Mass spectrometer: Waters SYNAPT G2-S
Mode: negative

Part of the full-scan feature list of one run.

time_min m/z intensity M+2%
8.01 217.0424 4.9e4 -
8.01 384.9188 4.3e4 -
8.04 330.9548 3.6e5 -
8.04 254.9939 3.1e5 -
8.04 558.1269 1.1e5 -
8.04 253.0157 1.1e5 -
8.04 328.9368 8.3e4 -
8.04 195.0601 8.0e4 -
8.04 150.0664 3.9e4 -
8.09 231.1064 3.8e5 -
8.09 406.1652 2.8e5 -
8.09 602.2210 2.7e5 -
8.09 279.1083 1.9e5 -
8.12 207.0687 5.0e5 -
8.12 472.1257 1.8e5 -
8.12 290.1402 1.5e5 -
8.12 667.2516 1.1e5 -
8.12 295.1817 1.0e5 -
8.12 545.0882 8.3e4 -
8.15 531.1318 1.3e5 -
8.15 302.1081 1.0e5 -
8.15 587.1236 9.3e4 -
8.15 488.0831 7.7e4 -
8.15 332.9562 6.7e4 -
8.15 357.0077 5.8e4 -
8.19 397.2209 4.3e5 -
8.19 278.0212 3.6e5 -
8.19 474.1475 2.4e5 -
8.19 321.2054 2.1e5 -
8.19 175.0301 1.6e5 -
8.19 247.1302 1.4e5 -
8.19 183.1028 1.0e5 -
8.19 193.0887 5.8e4 -
8.19 193.1218 4.4e4 -
8.22 556.1064 4.0e5 -
8.22 179.0708 3.2e5 -
8.22 563.1175 2.7e5 -
8.22 505.2116 1.9e5 -
8.22 359.0726 1.4e5 -
8.22 283.9874 4.9e4 -
8.25 624.3166 2.4e5 -
8.25 445.0335 1.8e5 -
8.25 508.2202 1.3e5 -
8.25 562.0181 1.0e5 -
8.25 291.0915 1.0e5 -
8.25 394.0514 9.9e4 -
8.25 368.1516 9.2e4 -
8.25 379.1088 5.0e4 -
8.29 517.1071 8.2e4 -
8.32 304.0663 2.9e5 -
8.32 313.1088 2.6e5 -
8.32 321.1361 2.5e5 -
8.32 591.0590 2.4e5 -
8.32 383.1883 2.1e5 -
8.32 461.1062 1.1e5 -
8.32 384.1839 9.4e4 -
8.32 325.0895 7.5e4 -
8.32 344.1466 7.0e4 -
8.32 537.0670 6.9e4 -
8.32 276.0460 5.4e4 -
8.36 178.9651 5.9e5 -
8.36 315.0971 1.1e5 -
8.36 375.0456 7.9e4 -
8.36 291.1279 7.2e4 -
8.36 152.8964 4.1e4 -
8.39 569.0976 2.2e5 -
8.39 361.1725 1.1e5 -
8.39 413.1596 6.9e4 -
8.39 134.9754 6.6e4 -
8.39 200.9463 4.2e4 -
8.44 338.1417 1.6e5 -
8.44 363.0168 1.5e5 -
8.44 657.2785 7.7e4 -
8.44 180.9708 6.5e4 -
8.44 204.0260 4.9e4 -
8.47 337.0706 3.9e5 -
8.47 599.1337 2.6e5 -
8.47 549.1740 1.7e5 -
8.47 531.2527 1.3e5 -
8.47 381.1595 1.0e5 -
8.47 607.0128 9.7e4 -
8.47 260.0202 5.5e4 -
8.47 206.9705 3.7e4 -
8.50 339.9754 3.2e5 -
8.50 302.1412 2.8e5 -
8.50 355.1378 1.1e5 -
8.50 565.2608 1.0e5 -
8.50 351.2160 7.1e4 -
8.50 451.0229 5.6e4 -
8.54 314.1064 2.9e5 -
8.54 591.0520 2.3e5 -
8.54 149.0962 1.4e5 -
8.54 288.9853 1.2e5 -
8.54 607.1109 6.1e4 -
8.54 195.0498 5.1e4 -
8.57 323.1861 2.3e5 -
8.57 378.0712 1.6e5 -
8.57 299.0939 9.9e4 -
8.57 443.2142 4.7e4 -
8.57 187.0068 3.8e4 -
8.57 203.0037 3.2e4 -
8.60 409.0635 3.1e5 -
8.60 361.1815 2.7e5 -
8.60 405.0461 2.6e5 -
8.60 297.1093 2.0e5 -
8.60 317.2081 2.0e5 -
8.60 317.1679 1.2e5 -
8.60 217.1300 1.0e5 -
8.60 273.1149 9.9e4 -
8.60 233.0854 8.5e4 -
8.60 516.1697 8.4e4 -
8.60 291.0870 7.9e4 -
8.60 267.0911 6.9e4 -
8.60 623.0748 6.4e4 -
8.60 290.9811 5.5e4 -
8.60 307.0626 5.1e4 -
8.60 258.9906 4.9e4 -
8.60 196.8886 4.2e4 -
8.64 585.1221 4.9e5 17
8.64 328.1810 4.6e5 -
8.64 285.0720 1.6e5 -
8.64 370.1637 1.5e5 -
8.64 293.0107 1.2e5 -
8.64 265.1051 1.1e5 -
8.64 588.2063 1.0e5 -
8.64 239.1626 1.0e5 -
8.64 673.3517 8.9e4 -
8.64 243.0312 7.4e4 -
8.64 595.0456 6.8e4 -
8.64 351.1461 5.9e4 -
8.64 213.0548 4.0e4 -
8.64 213.0041 3.7e4 -
8.64 262.9982 3.3e4 -
8.67 441.2494 3.0e5 -
8.67 479.2552 1.1e5 -
8.67 421.2120 8.8e4 -
8.67 317.0109 7.7e4 -
8.67 312.9911 7.1e4 -
8.67 289.1119 6.0e4 -
8.67 269.0060 4.4e4 -
8.67 230.9869 4.4e4 -
8.67 261.0019 4.0e4 -
8.67 500.0302 3.9e4 -
8.67 239.0729 3.2e4 -
8.71 249.1478 4.4e5 -
8.71 251.0377 2.5e5 -
8.71 334.1104 1.9e5 -
8.71 353.2013 1.6e5 -
8.71 279.1214 1.1e5 -
8.71 293.1034 1.1e5 -
8.71 507.1019 8.6e4 -
8.71 349.1419 8.2e4 -
8.71 384.1728 8.0e4 -
8.71 266.9890 5.1e4 -
8.71 379.0338 5.0e4 -
8.71 319.0143 3.2e4 -
8.71 284.9902 3.0e4 -
8.74 475.2314 2.1e5 -
8.74 331.1327 1.3e5 -
8.74 394.1679 1.1e5 -
8.74 341.1075 9.7e4 -
8.74 365.0711 9.1e4 -
8.74 371.1991 8.6e4 -
8.74 545.1074 7.3e4 -
8.74 477.2425 4.8e4 -
8.74 207.1014 3.8e4 -
8.74 146.9373 3.4e4 -
8.74 313.0653 3.4e4 -
8.78 346.1669 5.2e5 -
8.78 337.1842 2.4e5 -
8.78 503.0674 1.6e5 -
8.78 445.1321 1.4e5 -
8.78 287.0579 1.1e5 -
8.78 253.0179 9.3e4 -
8.78 168.9883 9.1e4 -
8.78 174.9549 7.8e4 -
8.78 282.9906 7.5e4 -
8.78 413.1534 6.4e4 -
8.78 607.0879 5.7e4 -
8.78 302.9646 4.2e4 -
8.78 202.9991 2.8e4 -
8.82 283.1310 2.4e5 -
8.82 347.1787 2.3e5 -
8.82 576.0749 1.5e5 -
8.82 569.0948 1.3e5 -
8.82 247.0338 1.1e5 -
8.82 303.1936 1.1e5 -
8.82 317.1494 9.3e4 -
8.82 332.1305 6.0e4 -
8.82 165.0908 5.0e4 -
8.85 537.0682 1.1e5 -
8.85 295.0977 1.0e5 -
8.85 315.0866 5.5e4 -
8.85 247.0988 3.6e4 -
8.85 235.0975 3.2e4 -
8.89 227.1067 2.4e5 -
8.89 485.2752 2.0e5 -
8.89 299.1334 1.6e5 -
8.89 200.9849 1.4e5 -
8.89 579.0764 1.1e5 -
8.89 351.2105 9.6e4 -
8.89 465.0938 7.4e4 -
8.89 229.0133 6.7e4 -
8.89 410.0718 5.0e4 -
8.89 508.0970 4.9e4 -
8.89 392.0363 4.7e4 -
8.89 306.8800 4.7e4 -
8.92 409.0581 2.9e5 -
8.92 269.0573 1.9e5 -
8.92 563.1039 1.3e5 -
8.92 289.0703 9.8e4 -
8.92 325.0348 9.6e4 -
8.92 353.1140 7.5e4 -
8.92 507.0914 6.8e4 -
8.92 224.0010 5.0e4 -
8.92 304.8838 4.6e4 -
8.95 702.2712 4.0e5 -
8.95 315.2510 2.5e5 -
8.95 307.1569 2.4e5 -
8.95 576.0853 1.4e5 -
8.95 209.0837 1.2e5 -
8.95 337.1305 1.0e5 -
8.95 302.1132 7.2e4 -
8.95 592.0498 6.7e4 -
8.95 291.0328 5.2e4 -
8.99 460.1640 1.7e5 -
8.99 431.0250 6.3e4 -
8.99 315.1177 4.5e4 -
9.02 336.1252 2.6e5 -
9.02 406.0546 9.6e4 -
9.02 491.2059 6.9e4 -
9.02 249.1139 2.8e4 -
9.06 377.0687 3.2e5 -
9.06 564.3253 3.0e5 -
9.06 449.1454 1.7e5 -
9.06 295.1685 7.7e4 -
9.06 271.2250 6.7e4 -
9.06 652.3497 5.9e4 -
9.06 674.3494 4.7e4 -
9.06 545.2328 4.3e4 -
9.09 577.0757 4.5e5 -
9.09 301.1106 4.2e5 -
9.09 405.0519 2.0e5 -
9.09 329.1583 1.8e5 -
9.09 465.3090 1.4e5 -
9.09 295.0601 3.0e4 -
9.09 154.8966 2.4e4 -
9.13 305.1418 1.6e5 -
9.13 503.0731 1.3e5 -
9.13 595.0327 1.2e5 -
9.13 573.3298 9.6e4 -
9.13 351.1557 8.7e4 -
9.13 593.1088 6.4e4 -
9.13 239.0691 5.9e4 -
9.13 245.8608 3.6e4 -
9.13 258.8872 3.3e4 -
9.13 243.8633 2.9e4 -
9.13 270.0583 2.7e4 -
9.17 393.1691 4.2e5 -
9.17 347.1831 1.5e5 -
9.17 331.1890 1.2e5 -
9.17 660.9936 6.6e4 -
9.17 421.1123 6.1e4 -
9.17 529.0780 4.6e4 -
9.17 260.8851 4.4e4 -
9.17 395.1470 4.3e4 -
9.17 634.0415 4.0e4 -
9.17 300.9838 3.4e4 -
9.17 257.1197 3.0e4 -
9.20 595.0449 1.2e5 -
9.20 445.1328 9.3e4 -
9.20 677.0003 6.1e4 -
9.20 836.5667 4.6e4 -
9.20 349.1010 3.4e4 -
9.20 531.1565 3.2e4 -
9.20 244.1002 3.2e4 -
9.20 309.0005 2.4e4 -
9.24 673.3443 8.1e4 -
9.24 269.2103 5.7e4 -
9.24 325.1137 4.9e4 -
9.24 500.0288 4.0e4 -
9.24 305.0479 3.2e4 -
9.24 249.0626 2.8e4 -
9.24 278.0236 2.0e4 -
9.27 490.3279 5.4e5 -
9.27 183.0109 3.0e5 -
9.27 221.1531 3.0e5 -
9.27 289.0744 1.5e5 -
9.27 134.8938 9.0e4 -
9.27 410.1560 6.8e4 -
9.27 338.8485 6.3e4 -
9.27 455.1390 5.2e4 -
9.27 446.0683 3.9e4 -
9.27 310.1572 3.2e4 -
9.27 197.0259 3.1e4 -
9.27 305.0437 2.8e4 -
9.30 425.2542 1.3e5 -
9.30 563.1028 1.2e5 -
9.30 426.1070 9.6e4 -
9.30 323.1740 9.1e4 -
9.30 340.8475 8.4e4 -
9.30 395.0790 5.4e4 -
9.30 220.1038 4.0e4 -
9.30 543.2238 3.7e4 -
9.30 279.1096 3.6e4 -
9.30 136.8911 3.6e4 -
9.34 425.1071 2.3e5 -
9.34 351.2152 1.4e5 -
9.34 300.1374 9.2e4 -
9.34 471.1122 8.1e4 -
9.34 297.1997 7.8e4 -
9.34 291.1578 6.4e4 -
9.37 585.1256 2.6e5 -
9.37 578.0797 1.2e5 -
9.37 523.0448 1.0e5 -
9.37 661.0441 7.9e4 -
9.37 412.1452 7.3e4 -
9.37 406.0606 6.5e4 -
9.37 730.5734 6.2e4 -
9.37 463.1137 3.6e4 -
9.40 612.2551 3.6e5 -
9.40 255.2310 1.1e5 -
9.40 461.1709 6.7e4 -
9.40 397.0770 5.2e4 -
9.40 609.0482 5.0e4 -
9.40 537.0982 3.3e4 -
9.44 247.1320 2.1e5 -
9.44 579.0826 1.1e5 -
9.44 445.0217 1.0e5 -
9.44 407.1724 6.3e4 -
9.44 529.3003 5.7e4 -
9.44 444.0773 5.4e4 -
9.44 421.1155 3.3e4 -
9.44 697.0463 2.6e4 -
9.44 245.0869 2.3e4 -
9.48 339.1382 8.0e4 -
9.48 199.8498 7.6e4 -
9.48 365.2306 4.5e4 -
9.48 466.0998 4.0e4 -
9.48 322.2117 3.5e4 -
9.52 478.2903 1.3e5 -
9.52 556.1119 8.2e4 -
9.52 663.0227 6.8e4 -
9.52 836.5721 6.2e4 -
9.52 411.1433 4.0e4 -
9.52 335.1776 3.6e4 -
9.52 531.2607 2.6e4 -
9.55 367.2142 2.8e5 20
9.55 566.3400 1.3e5 -
9.55 395.1589 7.4e4 -
9.55 517.0825 5.6e4 -
9.55 491.2235 5.4e4 -
9.55 557.1131 5.2e4 -
9.55 747.5372 4.7e4 -
9.55 499.0339 2.5e4 -
9.59 338.1414 3.7e5 -
9.59 321.2085 1.8e5 -
9.59 492.9890 1.5e5 -
9.59 473.1234 1.4e5 -
9.59 516.0872 1.1e5 -
9.59 503.0684 8.6e4 -
9.59 347.1825 6.9e4 -
9.59 379.0718 6.3e4 -
9.59 430.0488 5.6e4 -
9.59 607.1023 5.2e4 -
9.59 746.5079 4.1e4 -
9.59 427.1074 3.3e4 -
9.59 634.0421 3.0e4 -
9.59 687.5396 2.9e4 -
9.59 485.2739 2.7e4 -
9.59 333.1331 2.3e4 -
9.59 415.1773 2.2e4 -
9.59 508.2259 2.2e4 -
9.62 250.1436 5.6e5 -
9.62 539.1938 2.4e5 -
9.62 351.2171 1.6e5 96
9.62 449.1470 1.3e5 -
9.62 595.0404 1.0e5 -
9.62 366.1705 9.6e4 -
9.62 465.0960 9.4e4 -
9.62 579.0707 9.3e4 -
9.62 593.0693 9.1e4 -
9.62 523.0523 9.0e4 -
9.62 790.5877 8.4e4 -
9.62 340.1345 7.5e4 -
9.62 363.2182 7.4e4 -
9.62 331.1863 6.8e4 -
9.62 597.0348 6.1e4 -
9.62 481.0738 5.7e4 -
9.62 194.9057 5.3e4 -
9.62 537.0643 5.3e4 -
9.62 475.1101 5.2e4 -
9.62 426.1112 5.0e4 -
9.62 445.1356 4.8e4 -
9.62 641.0404 4.5e4 -
9.62 545.1255 4.2e4 -
9.62 325.1196 4.0e4 -
9.62 500.0342 3.6e4 -
9.62 623.0739 3.6e4 -
9.62 609.0653 3.6e4 -
